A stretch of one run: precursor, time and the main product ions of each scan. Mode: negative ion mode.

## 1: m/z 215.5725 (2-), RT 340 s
122.893:3 125.872:100 126.880:7 157.863:27 166.993:4 170.871:3 182.859:4 194.987:7 195.007:2 219.117:3

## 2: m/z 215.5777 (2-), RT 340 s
122.894:3 125.872:100 126.880:7 128.995:2 157.863:29 166.993:4 170.870:5 182.860:3 194.988:8 195.007:2

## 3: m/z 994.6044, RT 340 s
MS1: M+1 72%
121.989:30 230.057:30 301.708:100 327.235:42 703.329:61 824.788:32

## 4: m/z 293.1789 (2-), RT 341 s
60.572:1 92.995:1 96.959:49 219.096:3 233.001:1 244.983:1 252.990:3 272.995:3 293.180:100 301.694:1

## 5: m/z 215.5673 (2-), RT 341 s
60.795:3 122.893:3 125.872:100 126.880:7 157.863:26 166.992:5 170.870:4 182.860:5 194.987:6 197.119:2

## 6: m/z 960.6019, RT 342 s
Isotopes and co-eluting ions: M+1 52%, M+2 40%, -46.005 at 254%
67.943:11 90.974:12 212.827:12 216.095:100 230.033:13 243.166:12 347.260:19 442.971:11 708.791:12 835.693:13

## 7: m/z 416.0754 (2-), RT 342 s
60.727:4 125.872:3 126.879:2 160.842:100 162.838:3 216.081:11 216.107:6 376.984:2 381.105:3 416.075:26

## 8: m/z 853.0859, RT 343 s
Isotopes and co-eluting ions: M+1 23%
60.924:30 213.014:10 279.232:13 283.148:9 336.821:10 853.089:100

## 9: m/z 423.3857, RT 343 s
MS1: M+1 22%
60.924:2 125.873:2 128.877:1 215.994:1 216.025:7 216.059:2 216.090:1 382.993:2 402.984:2 423.385:100

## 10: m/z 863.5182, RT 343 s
60.923:100 213.015:95 702.527:94 740.861:49 811.645:52

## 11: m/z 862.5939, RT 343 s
60.920:69 64.979:36 74.039:35 203.837:41 213.015:75 261.144:36 262.734:36 301.708:100 574.809:40 702.525:59

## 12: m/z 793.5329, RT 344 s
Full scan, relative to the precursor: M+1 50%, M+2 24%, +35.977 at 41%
60.925:18 64.916:6 279.233:100 439.408:6 522.959:6 702.253:10 793.534:48

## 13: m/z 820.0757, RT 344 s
215.765:96 215.790:45 238.994:20 283.962:14 301.704:24 305.250:100 325.904:12 820.082:64

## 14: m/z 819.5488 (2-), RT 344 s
197.446:4 204.739:4 247.872:4 301.657:9 305.249:87 513.287:10 559.902:4 701.653:8 819.548:100 1618.537:4

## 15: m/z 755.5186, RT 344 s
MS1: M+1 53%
60.922:24 241.217:100 588.139:9 686.573:9 701.680:13 755.515:53

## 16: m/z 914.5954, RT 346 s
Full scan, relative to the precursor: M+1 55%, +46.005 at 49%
78.958:39 81.962:17 85.020:16 106.959:16 109.973:15 255.093:17 283.243:31 327.233:58 347.260:100 701.576:30

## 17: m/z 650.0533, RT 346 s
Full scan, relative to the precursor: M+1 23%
98.063:3 150.974:3 213.015:15 221.128:3 280.775:3 435.024:14 436.029:7 597.680:3 650.051:100

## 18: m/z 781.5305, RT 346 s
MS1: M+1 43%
60.923:24 60.926:35 267.233:100 476.070:16 620.659:14 702.611:17 702.732:30 781.527:41

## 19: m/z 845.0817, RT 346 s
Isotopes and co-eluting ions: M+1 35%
60.921:100 160.917:32 224.824:31 307.938:36 339.938:33 359.940:34 417.377:37 556.883:42 702.671:47 845.074:81

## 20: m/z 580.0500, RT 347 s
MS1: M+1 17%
160.840:1 257.749:1 301.703:2 367.035:8 437.307:1 455.839:1 491.053:2 559.038:2 560.047:2 580.050:100

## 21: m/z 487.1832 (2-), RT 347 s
60.924:7 60.927:5 73.040:81 85.040:11 160.842:6 173.058:8 259.107:100 301.654:6 414.166:7 487.183:65

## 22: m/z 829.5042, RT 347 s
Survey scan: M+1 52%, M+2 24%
60.071:15 78.958:72 152.995:87 216.005:16 329.846:15 347.261:100 365.271:33 501.260:32 502.264:16 584.182:15

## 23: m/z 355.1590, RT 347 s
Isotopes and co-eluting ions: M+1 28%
99.925:40 100.933:19 115.920:16 116.928:100 231.007:6 295.002:6 314.989:14 334.993:15 343.158:7 355.158:70

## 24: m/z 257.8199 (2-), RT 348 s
218.154:1 219.846:45 221.843:100 257.819:3

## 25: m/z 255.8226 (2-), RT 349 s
201.834:2 216.072:2 217.850:2 219.846:100 255.822:2

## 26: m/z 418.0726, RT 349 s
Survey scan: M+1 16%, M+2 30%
160.841:2 162.839:100 381.108:1 383.103:2 418.073:32

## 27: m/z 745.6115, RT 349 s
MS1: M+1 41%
60.924:100 135.871:33 146.187:32 229.900:36 249.975:34 701.753:60

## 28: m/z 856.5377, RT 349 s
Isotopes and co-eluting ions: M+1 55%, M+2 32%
60.920:54 60.923:27 78.958:32 162.838:33 219.972:27 277.218:33 347.259:100 365.268:32 435.399:28 701.802:56

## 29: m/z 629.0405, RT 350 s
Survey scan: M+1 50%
218.098:2 438.771:2 496.525:2 609.033:3 629.040:100

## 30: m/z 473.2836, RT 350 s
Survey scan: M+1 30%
112.908:2 205.159:5 219.104:3 219.130:4 232.986:2 392.996:2 404.979:2 444.250:2 461.523:2 473.284:100

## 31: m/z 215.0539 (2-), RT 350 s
125.872:100 126.880:7 128.995:7 157.863:30 159.042:7 166.992:16 182.859:43 194.988:31 195.007:8 219.112:8

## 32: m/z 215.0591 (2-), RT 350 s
125.872:100 126.880:8 128.995:6 153.128:5 157.863:29 166.992:17 182.860:39 194.987:25 195.007:7 219.108:8

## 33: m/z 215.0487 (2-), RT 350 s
125.872:100 126.880:6 128.995:8 153.128:6 157.863:30 166.992:15 182.860:38 194.987:25 195.007:9 219.113:8

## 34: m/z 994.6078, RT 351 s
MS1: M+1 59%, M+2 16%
78.958:53 278.816:51 290.342:51 327.235:65 347.260:100 545.791:63 656.646:63 705.225:66 795.913:55 838.763:61

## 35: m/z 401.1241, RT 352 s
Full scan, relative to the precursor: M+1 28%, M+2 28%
144.871:3 161.893:6 162.893:100 216.010:7 216.036:6 255.233:5 313.185:5 340.985:4 360.995:4 401.124:79

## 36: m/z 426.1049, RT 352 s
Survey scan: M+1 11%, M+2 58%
60.923:3 60.926:2 96.959:3 125.872:100 126.880:13 157.863:28 378.126:6 381.106:54 408.356:1 426.105:4

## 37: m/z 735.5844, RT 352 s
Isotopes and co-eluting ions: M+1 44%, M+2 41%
60.921:100 121.989:37 174.871:39 188.227:36 296.841:41 595.498:38 701.226:53

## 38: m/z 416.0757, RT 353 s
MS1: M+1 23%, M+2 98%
125.872:1 160.842:100 381.106:4 416.076:46

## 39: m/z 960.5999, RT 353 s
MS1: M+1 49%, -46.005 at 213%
74.903:11 78.958:12 110.925:9 131.006:9 216.259:100 283.244:11 283.959:9 327.235:18 347.259:30 501.262:11

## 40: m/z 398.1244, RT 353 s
96.959:11 115.920:2 119.012:2 141.868:9 158.892:10 159.893:100 160.892:2 219.012:9 378.991:2 398.124:88

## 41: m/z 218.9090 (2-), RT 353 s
129.866:6 158.892:5 160.842:100 174.989:14 178.993:9 190.992:4 198.981:5 199.000:9 201.834:8 201.879:4

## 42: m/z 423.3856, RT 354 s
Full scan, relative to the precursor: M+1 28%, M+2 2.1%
60.924:1 166.833:1 423.385:100

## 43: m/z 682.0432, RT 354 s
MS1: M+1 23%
143.011:16 213.015:31 215.882:31 215.909:14 229.011:7 239.013:7 453.034:100 643.035:4 650.054:12 682.046:44

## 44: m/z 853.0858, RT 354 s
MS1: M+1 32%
215.912:100 255.129:10 279.234:35 310.860:9 853.089:43

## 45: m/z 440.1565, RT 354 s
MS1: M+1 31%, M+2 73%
125.872:30 126.880:25 157.863:6 158.846:25 184.877:7 202.888:15 215.899:25 301.701:5 381.106:100 440.156:36

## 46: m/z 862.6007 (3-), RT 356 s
219.011:100 435.021:31

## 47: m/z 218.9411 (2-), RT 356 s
129.866:7 158.892:4 160.842:100 174.989:9 178.992:6 198.982:4 199.001:5 201.834:8 216.480:6 216.506:3

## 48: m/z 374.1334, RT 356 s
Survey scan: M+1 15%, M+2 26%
99.925:65 115.920:13 116.928:14 118.899:62 119.907:11 134.894:8 135.902:34 201.065:4 338.157:49 374.132:100

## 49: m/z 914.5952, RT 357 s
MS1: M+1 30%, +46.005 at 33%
78.958:65 145.103:26 180.862:31 193.908:34 239.236:26 256.142:28 283.243:51 327.235:96 347.259:100 379.280:27

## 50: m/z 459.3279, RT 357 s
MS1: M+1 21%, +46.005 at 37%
154.190:1 162.893:5 215.756:12 215.782:4 222.850:1 238.872:1 245.091:60 246.094:3 427.140:4 459.328:100

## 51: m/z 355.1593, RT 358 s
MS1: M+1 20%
84.938:11 99.925:45 100.933:19 115.920:18 116.928:100 219.001:3 311.169:6 325.147:3 343.159:5 355.159:81

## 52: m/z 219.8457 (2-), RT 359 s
125.872:2 129.867:3 159.894:1 160.842:58 184.876:1 201.835:3 201.879:1 202.887:1 216.404:1 219.846:100

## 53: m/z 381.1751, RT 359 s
84.938:12 96.959:29 99.925:53 100.933:20 115.920:21 116.928:100 125.872:19 126.880:46 215.829:11 381.176:74

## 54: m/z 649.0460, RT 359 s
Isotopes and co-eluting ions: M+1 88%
60.921:4 155.049:2 213.014:3 251.851:2 301.703:5 347.013:2 435.022:22 481.717:2 629.039:4 649.046:100

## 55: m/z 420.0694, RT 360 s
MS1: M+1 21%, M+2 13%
127.870:1 162.839:7 164.836:100 383.103:2 385.101:2 420.070:33

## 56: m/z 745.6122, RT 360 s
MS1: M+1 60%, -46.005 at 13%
53.955:9 215.821:100 257.278:9 290.125:9 348.974:10 395.869:9 644.310:9

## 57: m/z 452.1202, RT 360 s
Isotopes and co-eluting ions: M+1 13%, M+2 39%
122.894:3 125.872:100 126.880:14 157.862:29 170.871:2 372.157:4 407.122:54 412.013:1 432.023:2 452.119:5

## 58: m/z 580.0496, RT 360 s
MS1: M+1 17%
124.851:1 162.840:1 215.163:7 215.190:8 221.843:1 367.035:10 407.356:1 441.801:1 559.035:2 580.050:100

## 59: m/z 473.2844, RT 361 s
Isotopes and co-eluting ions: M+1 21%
60.926:3 162.839:1 198.144:1 205.160:4 392.975:2 412.994:1 452.983:1 457.248:2 471.328:1 473.284:100

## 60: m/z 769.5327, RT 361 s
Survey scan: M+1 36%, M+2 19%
60.925:7 96.959:5 107.931:2 255.233:100 255.264:5 322.183:2 513.290:7 702.947:6 769.531:41

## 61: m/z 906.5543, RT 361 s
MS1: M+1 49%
140.840:19 218.174:100 234.146:16 267.197:18 283.242:28 327.234:29 347.259:74 519.241:19 680.290:20

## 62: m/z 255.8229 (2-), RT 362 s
201.835:2 217.850:2 218.157:1 219.846:100 255.822:2

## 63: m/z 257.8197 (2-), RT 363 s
215.426:3 215.453:2 219.846:47 221.843:100 257.821:3

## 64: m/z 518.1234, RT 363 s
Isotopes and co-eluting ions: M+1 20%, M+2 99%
104.034:4 125.873:3 126.881:2 133.990:1 160.842:100 218.941:7 293.836:2 409.138:5 483.148:2 518.122:25

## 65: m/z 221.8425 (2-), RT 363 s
127.869:2 162.839:71 176.837:2 184.876:1 186.873:1 203.832:3 203.876:1 204.884:1 219.845:1 221.843:100

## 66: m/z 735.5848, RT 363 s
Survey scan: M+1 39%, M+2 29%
60.928:19 69.948:7 118.897:6 215.034:8 215.059:100 320.662:6 326.376:7

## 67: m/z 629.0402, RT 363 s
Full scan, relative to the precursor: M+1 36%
60.927:3 117.969:2 148.162:2 162.839:4 175.221:2 215.045:26 393.477:2 521.022:2 609.032:2 629.039:100

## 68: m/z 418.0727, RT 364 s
127.870:1 160.843:3 162.839:100 266.148:1 381.113:1 383.106:2 418.075:32

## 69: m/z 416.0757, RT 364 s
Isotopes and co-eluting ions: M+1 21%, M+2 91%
125.873:2 160.842:100 336.005:1 356.987:2 381.109:3 416.077:30

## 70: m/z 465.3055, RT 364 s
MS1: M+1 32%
96.959:89 125.872:3 126.880:3 146.937:2 184.876:2 202.886:2 219.089:6 407.122:9 424.988:2 465.304:100

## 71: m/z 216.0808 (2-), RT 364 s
125.872:100 126.881:9 140.899:2 155.886:3 156.894:4 157.863:32 170.870:4 172.993:7 184.858:4 219.078:5

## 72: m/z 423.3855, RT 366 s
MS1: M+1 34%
141.867:1 158.893:7 159.893:5 268.986:1 278.986:1 362.984:1 402.996:1 423.385:100

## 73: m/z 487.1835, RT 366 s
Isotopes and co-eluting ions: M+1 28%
73.040:73 85.040:7 160.842:6 173.057:7 259.107:100 293.918:4 414.137:5 426.997:5 466.989:5 487.185:64

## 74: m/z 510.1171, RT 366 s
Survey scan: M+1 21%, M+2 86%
60.925:3 125.872:3 126.880:2 127.869:3 160.842:100 239.172:1 414.787:2 437.151:5 475.148:3 510.118:27

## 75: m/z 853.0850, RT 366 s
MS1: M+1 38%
60.920:28 60.923:40 78.958:25 213.013:27 279.233:96 301.707:38 324.404:24 562.750:26 702.455:45 853.086:100

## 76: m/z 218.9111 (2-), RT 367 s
158.892:6 160.842:100 170.987:7 174.990:17 175.038:5 178.993:11 190.991:5 198.982:8 198.999:13 201.835:6

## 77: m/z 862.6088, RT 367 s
60.924:92 213.014:100 274.917:49 534.006:47 629.926:59 701.505:90

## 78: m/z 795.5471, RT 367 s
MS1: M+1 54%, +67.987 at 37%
60.926:8 96.959:4 110.142:3 180.023:4 281.249:100 281.284:5 301.710:6 513.290:8 701.363:6 795.547:45

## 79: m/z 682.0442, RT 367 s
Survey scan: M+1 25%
60.922:8 143.010:24 160.841:11 213.014:47 229.010:9 301.710:8 453.033:100 475.422:6 650.054:12 682.047:45

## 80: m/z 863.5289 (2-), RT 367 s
160.722:24 162.440:24 180.372:29 367.013:26 435.021:100 580.052:29 701.788:29 701.910:27

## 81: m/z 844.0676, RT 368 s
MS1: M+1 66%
60.574:34 77.617:19 90.359:21 157.930:22 219.094:100

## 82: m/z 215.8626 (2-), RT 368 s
60.572:3 61.987:3 125.872:100 126.880:7 156.894:3 157.863:27 170.870:3 172.992:2 184.858:3 219.087:4

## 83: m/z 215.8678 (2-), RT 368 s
60.923:2 60.926:4 61.987:3 125.872:100 126.880:9 141.912:2 156.894:3 157.863:29 170.870:4 184.858:2

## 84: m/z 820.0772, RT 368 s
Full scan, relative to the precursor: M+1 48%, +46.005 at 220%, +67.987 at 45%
60.923:52 114.871:16 220.873:19 507.011:19 701.707:42 820.072:100

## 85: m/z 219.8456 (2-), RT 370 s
60.924:1 125.872:1 129.866:1 159.894:1 160.842:22 184.876:1 201.834:2 201.881:1 202.887:1 219.845:100

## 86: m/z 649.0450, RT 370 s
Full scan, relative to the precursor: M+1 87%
78.945:2 203.100:2 213.015:2 222.872:2 387.022:3 435.022:19 523.026:2 580.056:2 629.043:3 649.046:100

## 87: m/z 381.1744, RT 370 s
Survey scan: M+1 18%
96.959:19 99.925:50 100.933:14 115.920:23 116.928:100 154.053:13 208.075:13 340.980:17 360.994:11 381.177:58

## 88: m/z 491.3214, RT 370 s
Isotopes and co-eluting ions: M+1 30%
96.959:100 98.955:3 160.840:3 220.853:17 451.009:4 456.132:13 471.021:4 491.321:68

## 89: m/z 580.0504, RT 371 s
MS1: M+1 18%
143.864:1 199.891:2 212.899:1 316.869:1 367.035:9 423.137:1 491.046:2 559.038:2 560.043:2 580.050:100

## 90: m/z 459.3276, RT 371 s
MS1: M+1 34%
73.040:2 79.034:2 160.842:2 208.758:2 219.009:6 238.195:1 245.091:62 246.094:2 403.266:3 459.328:100

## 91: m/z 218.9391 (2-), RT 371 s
129.867:9 160.842:100 170.988:11 174.990:29 178.992:14 190.992:8 198.981:14 199.000:14 201.835:13 215.629:37

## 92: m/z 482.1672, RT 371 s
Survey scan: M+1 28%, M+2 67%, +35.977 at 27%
125.872:41 126.880:17 141.867:7 155.883:7 157.863:11 168.892:9 409.137:100 416.968:4 435.423:5 435.739:4

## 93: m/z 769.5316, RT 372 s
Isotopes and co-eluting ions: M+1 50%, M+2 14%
96.959:3 189.018:1 255.233:90 268.052:1 365.228:2 467.309:1 513.288:10 698.313:2 732.572:2 769.531:100

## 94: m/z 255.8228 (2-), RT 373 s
112.985:1 201.835:2 217.850:2 219.845:100 255.823:2

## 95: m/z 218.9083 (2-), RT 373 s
160.841:100 170.987:17 174.989:41 175.037:10 178.992:18 190.992:11 198.981:26 199.000:34 201.835:19 201.879:11

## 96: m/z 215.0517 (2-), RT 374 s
125.872:100 126.880:6 128.995:8 157.862:27 159.042:6 166.993:21 182.859:36 194.987:31 195.007:12 219.112:11

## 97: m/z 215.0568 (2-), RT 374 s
125.872:100 128.995:10 153.128:5 157.863:30 159.042:6 166.992:17 171.102:5 182.860:29 194.988:27 195.007:9

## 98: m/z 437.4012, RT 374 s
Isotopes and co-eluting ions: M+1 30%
83.049:2 127.870:2 128.877:3 215.910:10 215.936:7 376.983:2 393.412:3 397.010:1 435.166:2 437.401:100

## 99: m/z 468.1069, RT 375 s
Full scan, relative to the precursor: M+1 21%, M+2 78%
96.959:6 98.955:10 98.962:2 126.880:2 160.842:100 183.879:2 258.896:1 403.244:2 433.139:2 468.106:26

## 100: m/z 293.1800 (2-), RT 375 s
60.741:2 96.959:55 164.836:1 215.962:2 215.987:6 216.989:1 233.003:1 252.988:5 272.998:4 293.180:100

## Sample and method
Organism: Danio rerio
MS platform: Thermo Q Exactive HF-X Orbitrap
This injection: material: muscle; method: reversed phase C18, positive/negative switching, lipidomics; genotype: wild type; time: 4 weeks; chromatography: Reversed phase; ACQUITY UPLC BEH C18 (100 x 2.1mm,1.7um)
Dataset: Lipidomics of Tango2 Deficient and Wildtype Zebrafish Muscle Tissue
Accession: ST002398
